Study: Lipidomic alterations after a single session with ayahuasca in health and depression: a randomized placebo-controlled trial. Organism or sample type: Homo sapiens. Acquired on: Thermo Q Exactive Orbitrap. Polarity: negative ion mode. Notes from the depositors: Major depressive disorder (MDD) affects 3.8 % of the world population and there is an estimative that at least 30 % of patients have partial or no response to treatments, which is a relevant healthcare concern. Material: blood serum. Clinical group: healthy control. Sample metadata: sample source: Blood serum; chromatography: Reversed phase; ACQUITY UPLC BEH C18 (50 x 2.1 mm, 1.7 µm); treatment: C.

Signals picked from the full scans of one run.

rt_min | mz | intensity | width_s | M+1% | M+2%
12.21 | 353.342 | 2.2e5 | 9 | - | -
12.21 | 341.206 | 2.2e5 | 7 | - | -
12.21 | 149.061 | 1.9e5 | 4 | - | -
12.21 | 381.205 | 1.8e5 | 7 | - | -
12.21 | 341.223 | 1.7e5 | 6 | - | -
12.22 | 375.239 | 3.4e5 | 86 | - | -
12.22 | 392.156 | 2.2e5 | 10 | - | -
12.22 | 437.195 | 1.9e5 | 7 | - | -
12.22 | 286.003 | 1.9e5 | 5 | - | -
12.24 | 212.129 | 3.7e5 | 82 | - | -
12.24 | 295.095 | 2.6e5 | 15 | - | -
12.24 | 297.135 | 2.4e5 | 27 | - | -
12.24 | 467.205 | 2.4e5 | 4 | - | -
12.24 | 545.333 | 2.1e5 | 12 | - | -
12.24 | 423.421 | 2.0e5 | 13 | - | -
12.24 | 438.198 | 1.9e5 | 9 | - | -
12.24 | 186.031 | 1.9e5 | 24 | - | -
12.24 | 591.572 | 1.7e5 | 10 | - | -
12.25 | 477.270 | 2.6e5 | 24 | - | -
12.25 | 159.976 | 2.6e5 | 12 | - | -
12.25 | 335.126 | 2.5e5 | 22 | - | -
12.25 | 309.153 | 2.3e5 | 4 | - | -
12.25 | 287.045 | 2.1e5 | 4 | - | -
12.25 | 358.962 | 2.1e5 | 8 | - | -
12.25 | 297.170 | 2.0e5 | 4 | - | -
12.25 | 523.256 | 2.0e5 | 5 | - | -
12.26 | 381.132 | 2.8e5 | 6 | - | -
12.26 | 343.249 | 2.5e5 | 10 | - | -
12.26 | 387.276 | 2.4e5 | 7 | - | -
12.26 | 471.260 | 2.4e5 | 27 | - | -
12.26 | 329.197 | 2.3e5 | 15 | - | -
12.26 | 317.124 | 2.3e5 | 13 | - | -
12.26 | 269.103 | 2.2e5 | 13 | - | -
12.27 | 211.134 | 4.4e5 | 97 | - | -
12.27 | 261.134 | 3.5e5 | 82 | - | -
12.27 | 321.111 | 2.4e5 | 4 | - | -
12.28 | 313.238 | 4.0e5 | 102 | - | -
12.28 | 433.244 | 3.7e5 | 86 | - | -
12.28 | 241.071 | 2.4e5 | 10 | - | -
12.28 | 353.173 | 2.0e5 | 12 | - | -
12.28 | 413.327 | 1.9e5 | 8 | - | -
12.29 | 183.103 | 3.6e5 | 84 | - | -
12.29 | 256.200 | 3.3e5 | 92 | - | -
12.29 | 283.228 | 3.1e5 | 73 | - | -
12.29 | 117.056 | 2.2e5 | 13 | - | -
12.29 | 141.092 | 2.1e5 | 5 | - | -
12.31 | 411.179 | 4.1e5 | 14 | - | -
12.31 | 473.239 | 3.5e5 | 72 | - | -
12.31 | 197.963 | 3.1e5 | 22 | - | -
12.31 | 478.229 | 2.7e5 | 10 | - | -
12.31 | 483.173 | 2.4e5 | 8 | - | -
12.31 | 371.280 | 2.4e5 | 18 | - | -
12.31 | 194.989 | 1.9e5 | 11 | - | -
12.31 | 153.023 | 1.8e5 | 10 | - | -
12.31 | 141.012 | 1.7e5 | 7 | - | -
12.32 | 517.264 | 2.3e5 | 27 | - | -
12.32 | 129.031 | 2.1e5 | 6 | - | -
12.33 | 401.254 | 2.1e5 | 3 | - | -
12.33 | 311.186 | 2.0e5 | 5 | - | -
12.34 | 141.022 | 2.1e5 | 9 | - | -
12.34 | 225.149 | 1.9e5 | 7 | - | -
12.34 | 419.240 | 1.5e5 | 3 | - | -
12.35 | 155.108 | 4.3e5 | 86 | - | -
12.35 | 150.002 | 2.0e5 | 9 | - | -
12.37 | 227.092 | 4.4e5 | 107 | - | -
12.37 | 127.076 | 3.3e5 | 122 | - | -
12.37 | 452.214 | 2.8e5 | 4 | - | -
12.37 | 353.306 | 2.4e5 | 7 | - | -
12.37 | 424.387 | 2.2e5 | 13 | - | -
12.37 | 313.202 | 1.9e5 | 7 | - | -
12.38 | 313.129 | 3.6e5 | 103 | - | -
12.38 | 169.051 | 2.4e5 | 14 | - | -
12.38 | 621.001 | 2.2e5 | 5 | - | -
12.38 | 489.233 | 2.1e5 | 8 | - | -
12.38 | 387.275 | 1.8e5 | 12 | - | -
12.38 | 353.270 | 1.5e5 | 5 | - | -
12.39 | 171.066 | 3.1e5 | 122 | - | -
12.39 | 110.976 | 2.8e5 | 63 | - | -
12.39 | 501.271 | 2.6e5 | 11 | - | -
12.39 | 195.103 | 2.4e5 | 10 | - | -
12.39 | 387.239 | 2.3e5 | 20 | - | -
12.39 | 431.192 | 2.2e5 | 16 | - | -
12.39 | 365.236 | 2.2e5 | 15 | - | -
12.39 | 394.270 | 2.1e5 | 6 | - | -
12.39 | 469.157 | 2.0e5 | 11 | - | -
12.39 | 369.168 | 1.8e5 | 12 | - | -
12.40 | 355.285 | 3.2e5 | 83 | - | -
12.40 | 341.206 | 2.4e5 | 8 | - | -
12.40 | 401.254 | 2.4e5 | 17 | - | -
12.40 | 382.341 | 2.1e5 | 10 | - | -
12.40 | 359.244 | 2.1e5 | 15 | - | -
12.40 | 343.249 | 1.5e5 | 5 | - | -
12.42 | 241.072 | 2.9e5 | 9 | - | -
12.42 | 509.353 | 2.7e5 | 6 | - | -
12.42 | 141.023 | 2.6e5 | 10 | - | -
12.42 | 353.199 | 2.2e5 | 15 | - | -
12.42 | 397.223 | 2.2e5 | 7 | - | -
12.42 | 427.234 | 2.1e5 | 6 | - | -
12.42 | 369.264 | 2.0e5 | 7 | - | -
12.42 | 355.153 | 2.0e5 | 19 | - | -
12.42 | 508.239 | 2.0e5 | 20 | - | -
12.42 | 287.045 | 1.9e5 | 9 | - | -
12.43 | 327.190 | 3.4e5 | 89 | - | -
12.43 | 269.139 | 3.3e5 | 112 | - | -
12.43 | 519.149 | 3.3e5 | 71 | - | -
12.43 | 424.180 | 2.2e5 | 7 | - | -
12.43 | 203.093 | 2.1e5 | 20 | - | -
12.43 | 234.976 | 1.9e5 | 15 | - | -
12.43 | 397.244 | 1.7e5 | 10 | - | -
12.44 | 357.228 | 3.0e5 | 96 | - | -
12.44 | 353.173 | 2.8e5 | 4 | - | -
12.44 | 112.077 | 2.2e5 | 30 | - | -
12.44 | 128.035 | 1.8e5 | 6 | - | -
12.44 | 297.207 | 1.6e5 | 6 | - | -
12.44 | 275.114 | 1.6e5 | 10 | - | -
12.45 | 547.311 | 2.3e5 | 12 | - | -
12.45 | 469.029 | 2.1e5 | 3 | - | -
12.45 | 258.984 | 2.1e5 | 7 | - | -
12.45 | 514.304 | 2.1e5 | 9 | - | -
12.45 | 247.119 | 2.0e5 | 7 | - | -
12.45 | 491.249 | 1.9e5 | 10 | - | -
12.45 | 151.076 | 1.8e5 | 5 | - | -
12.46 | 239.129 | 4.3e5 | 92 | - | -
12.46 | 217.014 | 3.5e5 | 27 | - | -
12.46 | 357.156 | 2.5e5 | 25 | - | -
12.46 | 125.097 | 2.4e5 | 3 | - | -
12.46 | 302.999 | 2.4e5 | 13 | - | -
12.46 | 385.259 | 2.1e5 | 37 | - | -
12.46 | 353.216 | 1.9e5 | 13 | - | -
12.46 | 437.194 | 1.8e5 | 7 | - | -
12.48 | 125.995 | 3.0e5 | 71 | - | -
12.48 | 135.045 | 2.3e5 | 5 | - | -
12.48 | 436.182 | 2.1e5 | 4 | - | -
12.49 | 266.151 | 4.3e5 | 29 | - | -
12.49 | 206.994 | 3.1e5 | 95 | - | -
12.49 | 137.061 | 2.4e5 | 9 | - | -
12.49 | 362.982 | 2.2e5 | 8 | - | -
12.49 | 325.165 | 2.1e5 | 10 | - | -
12.50 | 151.040 | 3.3e5 | 70 | - | -
12.50 | 277.129 | 2.0e5 | 9 | - | -
12.50 | 621.001 | 1.9e5 | 7 | - | -
12.50 | 339.122 | 1.5e5 | 4 | - | -
12.51 | 281.174 | 2.8e5 | 17 | - | -
12.51 | 509.352 | 2.8e5 | 9 | - | -
12.51 | 395.166 | 1.7e5 | 16 | - | -
12.51 | 286.003 | 1.6e5 | 4 | - | -
12.52 | 475.174 | 2.6e5 | 14 | - | -
12.52 | 166.087 | 2.2e5 | 25 | - | -
12.52 | 245.176 | 2.0e5 | 4 | - | -
12.52 | 301.011 | 1.9e5 | 9 | - | -
12.54 | 126.905 | 2.5e5 | 8 | - | -
12.54 | 377.182 | 2.3e5 | 12 | - | -
12.54 | 159.975 | 2.3e5 | 11 | - | -
12.54 | 477.270 | 2.2e5 | 19 | - | -
12.55 | 133.992 | 3.6e5 | 73 | - | -
12.55 | 425.276 | 2.4e5 | 27 | - | -
12.55 | 131.071 | 2.4e5 | 21 | - | -
12.55 | 329.197 | 2.4e5 | 9 | - | -
12.56 | 184.098 | 3.6e5 | 89 | - | -
12.56 | 523.255 | 2.8e5 | 22 | - | -
12.56 | 495.442 | 2.6e5 | 6 | - | -
12.56 | 670.573 | 2.5e5 | 38 | - | -
12.56 | 117.056 | 2.4e5 | 22 | - | -
12.56 | 425.195 | 2.1e5 | 4 | - | -
12.56 | 387.239 | 1.9e5 | 16 | - | -
12.57 | 531.281 | 2.7e5 | 26 | - | -
12.57 | 392.156 | 2.6e5 | 15 | - | -
12.57 | 380.157 | 2.6e5 | 35 | - | -
12.57 | 341.160 | 2.5e5 | 4 | - | -
12.57 | 313.275 | 2.4e5 | 12 | - | -
12.58 | 353.173 | 2.9e5 | 41 | - | -
12.58 | 418.215 | 2.8e5 | 40 | - | -
12.58 | 231.124 | 2.3e5 | 19 | - | -
12.58 | 111.045 | 2.2e5 | 10 | - | -
12.58 | 165.067 | 2.1e5 | 28 | - | -
12.58 | 195.102 | 1.9e5 | 8 | - | -
12.58 | 389.290 | 1.9e5 | 16 | - | -
12.58 | 328.184 | 1.9e5 | 11 | - | -
12.60 | 473.281 | 3.5e5 | 26 | - | -
12.60 | 320.110 | 2.2e5 | 12 | - | -
12.60 | 536.271 | 2.2e5 | 12 | - | -
12.60 | 483.173 | 2.1e5 | 23 | - | -
12.60 | 443.228 | 2.1e5 | 13 | - | -
12.61 | 233.103 | 2.3e5 | 22 | - | -
12.61 | 369.264 | 2.2e5 | 7 | - | -
12.61 | 355.212 | 2.1e5 | 8 | - | -
12.61 | 353.306 | 2.1e5 | 7 | - | -
12.61 | 282.252 | 2.0e5 | 6 | - | -
12.61 | 341.306 | 1.9e5 | 7 | - | -
12.61 | 352.213 | 1.8e5 | 9 | - | -
12.62 | 214.153 | 2.9e5 | 66 | - | -
12.62 | 425.327 | 2.5e5 | 20 | - | -
12.62 | 525.247 | 2.3e5 | 9 | - | -
12.62 | 487.291 | 2.1e5 | 14 | - | -
12.62 | 284.990 | 2.1e5 | 8 | - | -
12.62 | 141.053 | 1.8e5 | 6 | - | -
12.62 | 591.571 | 1.6e5 | 6 | - | -
12.63 | 371.244 | 2.0e5 | 6 | - | -
12.63 | 313.202 | 1.9e5 | 9 | - | -
12.63 | 427.234 | 1.9e5 | 11 | - | -
12.64 | 125.061 | 1.9e5 | 13 | - | -
12.66 | 367.153 | 3.4e5 | 93 | - | -
12.66 | 362.982 | 2.7e5 | 8 | - | -
12.66 | 338.240 | 2.4e5 | 12 | - | -
12.66 | 469.157 | 2.1e5 | 17 | - | -
12.66 | 149.061 | 2.1e5 | 5 | - | -
12.66 | 383.317 | 1.7e5 | 12 | - | -
12.67 | 478.229 | 2.7e5 | 6 | - | -
12.67 | 197.082 | 2.5e5 | 27 | - | -
12.67 | 323.090 | 2.1e5 | 20 | - | -
12.67 | 427.306 | 2.0e5 | 7 | - | -
12.67 | 297.135 | 2.0e5 | 7 | - | -
12.67 | 101.061 | 1.8e5 | 14 | - | -
12.67 | 489.190 | 1.7e5 | 4 | - | -
12.67 | 151.076 | 1.7e5 | 6 | - | -
12.67 | 172.106 | 1.7e5 | 8 | - | -
12.67 | 369.192 | 1.6e5 | 4 | - | -
12.68 | 495.442 | 2.0e5 | 11 | - | -
12.68 | 531.316 | 1.8e5 | 6 | - | -
12.69 | 471.259 | 2.7e5 | 11 | - | -
12.69 | 461.275 | 2.4e5 | 9 | - | -
12.70 | 214.109 | 2.6e5 | 35 | - | -
12.70 | 431.192 | 2.0e5 | 6 | - | -
12.70 | 395.147 | 1.9e5 | 7 | - | -
12.70 | 411.162 | 1.9e5 | 16 | - | -
12.70 | 128.035 | 1.8e5 | 7 | - | -
12.72 | 187.010 | 2.8e5 | 49 | - | -
12.72 | 125.097 | 2.4e5 | 35 | - | -
12.72 | 341.206 | 2.0e5 | 5 | - | -
12.72 | 351.252 | 1.8e5 | 12 | - | -
12.73 | 216.994 | 2.8e5 | 17 | - | -
12.73 | 234.976 | 2.1e5 | 17 | - | -
12.73 | 112.077 | 2.1e5 | 10 | - | -
12.73 | 465.226 | 2.0e5 | 9 | - | -
12.73 | 523.021 | 1.8e5 | 12 | - | -
12.73 | 420.187 | 1.7e5 | 20 | - | -
12.74 | 351.158 | 2.6e5 | 37 | - | -
12.74 | 353.306 | 2.6e5 | 14 | - | -
12.74 | 135.045 | 2.4e5 | 31 | - | -
12.74 | 204.026 | 2.0e5 | 4 | - | -
12.74 | 476.213 | 1.9e5 | 5 | - | -
12.74 | 363.122 | 1.8e5 | 9 | - | -
12.75 | 494.224 | 2.9e5 | 49 | - | -
12.75 | 511.331 | 2.3e5 | 29 | - | -
12.75 | 343.140 | 2.3e5 | 15 | - | -
12.75 | 283.119 | 2.2e5 | 9 | - | -
12.75 | 287.045 | 2.2e5 | 17 | - | -
12.75 | 243.196 | 2.0e5 | 14 | - | -
12.75 | 369.264 | 1.6e5 | 4 | - | -
12.76 | 437.195 | 3.2e5 | 39 | - | -
12.76 | 536.271 | 2.3e5 | 12 | - | -
12.76 | 317.124 | 2.0e5 | 5 | - | -
12.76 | 245.176 | 1.5e5 | 4 | - | -
12.78 | 436.182 | 2.5e5 | 30 | - | -
12.78 | 145.087 | 2.2e5 | 17 | - | -
12.78 | 141.023 | 2.1e5 | 19 | - | -
12.78 | 496.240 | 1.9e5 | 4 | - | -
12.78 | 203.983 | 1.8e5 | 10 | - | -
12.79 | 397.162 | 2.9e5 | 53 | - | -
12.79 | 452.214 | 2.3e5 | 16 | - | -
12.79 | 253.107 | 2.2e5 | 14 | - | -
12.79 | 355.212 | 1.9e5 | 4 | - | -
12.79 | 283.228 | 1.8e5 | 5 | - | -
12.79 | 369.168 | 1.8e5 | 6 | - | -
12.80 | 425.194 | 1.9e5 | 4 | - | -
12.81 | 233.103 | 2.2e5 | 6 | - | -
12.81 | 281.174 | 1.5e5 | 6 | - | -
12.82 | 373.223 | 2.8e5 | 17 | - | -
12.82 | 159.103 | 2.6e5 | 40 | - | -
12.82 | 509.252 | 2.5e5 | 38 | - | -
12.82 | 127.040 | 2.4e5 | 32 | - | -
12.82 | 481.221 | 2.0e5 | 9 | - | -
12.82 | 525.246 | 1.9e5 | 12 | - | -
12.84 | 309.111 | 3.9e5 | 30 | - | -
12.84 | 423.179 | 3.5e5 | 107 | - | -
12.84 | 509.353 | 2.5e5 | 6 | - | -
12.84 | 552.266 | 2.4e5 | 6 | - | -
12.84 | 339.158 | 2.3e5 | 35 | - | -
12.84 | 126.905 | 2.2e5 | 33 | - | -
12.84 | 397.245 | 1.8e5 | 6 | - | -
12.84 | 549.525 | 1.6e5 | 3 | - | -
12.85 | 287.994 | 2.3e5 | 58 | - | -
12.85 | 329.197 | 1.8e5 | 14 | - | -
12.86 | 375.239 | 2.1e5 | 10 | - | -
12.86 | 473.239 | 1.9e5 | 9 | - | -
12.86 | 480.245 | 1.8e5 | 6 | - | -
12.86 | 315.254 | 1.7e5 | 5 | - | -
12.87 | 438.198 | 2.5e5 | 26 | - | -
12.87 | 343.037 | 2.5e5 | 38 | - | -
12.87 | 279.100 | 2.5e5 | 43 | - | -
12.87 | 325.142 | 2.5e5 | 58 | - | -
12.87 | 247.118 | 2.2e5 | 24 | - | -
12.87 | 395.148 | 2.2e5 | 17 | - | -
12.87 | 341.206 | 1.7e5 | 4 | - | -
12.87 | 459.327 | 1.7e5 | 7 | - | -
12.87 | 403.270 | 1.7e5 | 8 | - | -
12.87 | 469.221 | 1.6e5 | 6 | - | -
12.87 | 111.045 | 1.6e5 | 7 | - | -
12.88 | 424.180 | 2.5e5 | 36 | - | -
12.88 | 269.103 | 2.1e5 | 3 | - | -
12.88 | 338.240 | 1.6e5 | 4 | - | -
12.88 | 367.134 | 1.5e5 | 6 | - | -
12.90 | 108.996 | 3.6e5 | 31 | - | -
12.90 | 357.132 | 1.8e5 | 9 | - | -
12.90 | 180.066 | 1.7e5 | 6 | - | -
12.90 | 130.992 | 1.5e5 | 5 | - | -
12.91 | 349.142 | 3.4e5 | 61 | - | -
12.91 | 449.194 | 1.8e5 | 8 | - | -
12.91 | 144.111 | 1.8e5 | 4 | - | -
12.91 | 297.170 | 1.6e5 | 7 | - | -
12.92 | 206.975 | 3.5e5 | 18 | - | -
12.92 | 467.312 | 3.0e5 | 12 | - | -
12.92 | 253.144 | 1.9e5 | 6 | - | -
12.92 | 486.310 | 1.8e5 | 9 | - | -
12.93 | 155.911 | 2.4e5 | 12 | - | -
12.93 | 179.956 | 2.3e5 | 22 | - | -
12.93 | 455.205 | 1.8e5 | 13 | - | -
12.94 | 453.226 | 2.0e5 | 13 | - | -
12.94 | 435.215 | 2.0e5 | 6 | - | -
12.94 | 116.921 | 1.9e5 | 27 | - | -
12.94 | 233.103 | 1.6e5 | 7 | - | -
12.96 | 165.067 | 2.0e5 | 22 | - | -
12.96 | 415.174 | 1.7e5 | 6 | - | -
12.96 | 363.158 | 1.7e5 | 5 | - | -
12.96 | 381.204 | 1.6e5 | 19 | - | -
12.96 | 409.332 | 1.5e5 | 6 | - | -
12.97 | 323.126 | 2.6e5 | 48 | - | -
12.97 | 391.153 | 2.5e5 | 9 | - | -
12.97 | 425.195 | 2.2e5 | 9 | - | -
12.97 | 297.135 | 2.1e5 | 14 | - | -
12.97 | 561.288 | 2.0e5 | 11 | - | -
12.97 | 283.228 | 1.9e5 | 8 | - | -
12.98 | 173.886 | 4.2e5 | 16 | - | -
12.98 | 166.087 | 2.1e5 | 15 | - | -
12.98 | 341.223 | 1.7e5 | 4 | - | -
12.98 | 195.103 | 1.6e5 | 10 | - | -
13.00 | 369.127 | 4.1e5 | 27 | - | -
13.00 | 396.146 | 3.7e5 | 71 | - | -
13.00 | 473.277 | 2.9e5 | 9 | - | -
13.00 | 337.142 | 2.7e5 | 57 | - | -
13.00 | 377.137 | 2.0e5 | 10 | - | -
13.00 | 287.994 | 1.6e5 | 4 | - | -
13.00 | 158.939 | 1.2e5 | 4 | - | -
13.02 | 397.162 | 3.8e5 | 18 | - | -
13.02 | 381.168 | 3.2e5 | 71 | - | -
13.02 | 492.245 | 2.3e5 | 11 | - | -
13.02 | 144.870 | 2.3e5 | 14 | - | -
13.02 | 295.132 | 2.2e5 | 11 | - | -
13.02 | 157.908 | 1.9e5 | 9 | - | -
13.02 | 279.233 | 1.8e5 | 14 | - | -
13.02 | 321.155 | 1.8e5 | 8 | - | -
13.02 | 465.190 | 1.7e5 | 9 | - | -
13.02 | 152.937 | 1.6e5 | 9 | - | -
13.03 | 325.106 | 2.1e5 | 35 | - | -
13.03 | 299.223 | 2.1e5 | 4 | - | -
13.03 | 339.121 | 2.0e5 | 12 | - | -
13.03 | 536.271 | 2.0e5 | 9 | - | -
13.03 | 200.905 | 1.9e5 | 13 | - | -
13.03 | 371.244 | 1.2e5 | 5 | - | -
13.04 | 323.021 | 3.1e5 | 22 | - | -
13.04 | 395.184 | 3.0e5 | 60 | - | -
13.04 | 295.095 | 2.9e5 | 43 | - | -
13.04 | 421.163 | 2.6e5 | 13 | - | -
13.04 | 407.148 | 1.8e5 | 19 | - | -
13.04 | 291.145 | 1.8e5 | 11 | - | -
13.04 | 383.316 | 1.7e5 | 11 | - | -
13.05 | 341.137 | 4.1e5 | 91 | - | -
13.05 | 410.162 | 3.9e5 | 68 | - | -
13.05 | 670.574 | 3.5e5 | 10 | - | -
13.05 | 392.156 | 3.0e5 | 22 | - | -
13.05 | 321.111 | 2.8e5 | 46 | - | -
13.05 | 467.205 | 2.7e5 | 54 | - | -
13.05 | 397.200 | 2.6e5 | 40 | - | -
13.05 | 137.061 | 2.6e5 | 8 | - | -
13.05 | 619.299 | 2.6e5 | 8 | - | -
13.05 | 311.223 | 2.5e5 | 13 | - | -
13.05 | 253.085 | 2.5e5 | 20 | - | -
13.05 | 311.150 | 2.2e5 | 4 | - | -
13.05 | 385.187 | 2.1e5 | 8 | - | -
13.05 | 482.224 | 1.8e5 | 5 | - | -
13.05 | 175.001 | 1.8e5 | 9 | - | -
13.05 | 427.174 | 1.6e5 | 6 | - | -
13.05 | 465.226 | 1.6e5 | 5 | - | -
13.05 | 501.271 | 1.5e5 | 6 | - | -
13.06 | 383.143 | 3.6e5 | 71 | - | -
13.06 | 187.061 | 2.8e5 | 52 | - | -
13.06 | 381.132 | 2.5e5 | 11 | - | -
13.06 | 127.040 | 2.3e5 | 14 | - | -
13.06 | 561.288 | 1.9e5 | 6 | - | -
13.06 | 293.116 | 1.8e5 | 11 | - | -
13.06 | 297.111 | 1.3e5 | 7 | - | -
13.08 | 351.121 | 3.4e5 | 87 | - | -
13.08 | 317.124 | 2.3e5 | 14 | - | -
13.08 | 112.077 | 2.2e5 | 18 | - | -
13.08 | 159.103 | 1.9e5 | 23 | - | -
13.09 | 182.950 | 2.4e5 | 34 | - | -
13.09 | 592.281 | 2.3e5 | 10 | - | -
13.09 | 243.196 | 1.8e5 | 8 | - | -
13.09 | 214.108 | 1.6e5 | 6 | - | -
13.10 | 197.930 | 4.2e5 | 22 | - | -
